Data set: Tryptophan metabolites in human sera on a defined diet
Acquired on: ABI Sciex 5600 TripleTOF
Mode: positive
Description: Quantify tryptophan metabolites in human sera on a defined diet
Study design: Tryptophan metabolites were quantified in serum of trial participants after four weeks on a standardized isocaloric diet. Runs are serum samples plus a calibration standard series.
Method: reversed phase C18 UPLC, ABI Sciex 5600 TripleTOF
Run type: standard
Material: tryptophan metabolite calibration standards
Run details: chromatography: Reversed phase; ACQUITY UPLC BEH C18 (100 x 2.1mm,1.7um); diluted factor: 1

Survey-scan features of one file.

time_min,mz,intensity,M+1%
4.56,217.028,1.1e2,-
4.56,236.196,9.9e1,-
4.56,185.946,9.4e1,-
4.56,151.127,8.6e1,-
4.56,373.146,8.6e1,-
4.56,181.106,7.5e1,-
4.56,133.040,6.3e1,-
4.56,123.092,6.2e1,-
4.56,125.073,5.1e1,-
4.56,116.118,3.8e1,-
4.60,160.982,1.5e2,-
4.60,271.297,1.4e2,-
4.60,172.115,1.4e2,-
4.60,229.245,1.2e2,-
4.60,96.671,1.0e2,-
4.60,176.110,9.4e1,-
4.60,256.920,8.6e1,-
4.60,136.126,8.3e1,-
4.60,384.346,8.0e1,-
4.60,237.941,7.8e1,-
4.60,133.961,7.6e1,-
4.60,109.039,6.6e1,-
4.64,156.118,9.1e1,-
4.64,230.129,7.9e1,-
4.68,129.966,1.2e2,-
4.68,203.996,7.1e1,-
4.72,179.005,6.8e1,-
4.76,115.095,2.1e2,-
4.76,141.995,2.1e2,-
4.76,155.098,2.1e2,-
4.76,211.131,2.1e2,-
4.76,190.129,2.0e2,-
4.76,187.078,2.0e2,-
4.76,239.266,2.0e2,-
4.76,195.970,2.0e2,-
4.76,213.948,1.8e2,-
4.76,212.905,1.8e2,-
4.76,225.284,1.8e2,-
4.76,145.064,1.8e2,-
4.76,214.922,1.8e2,-
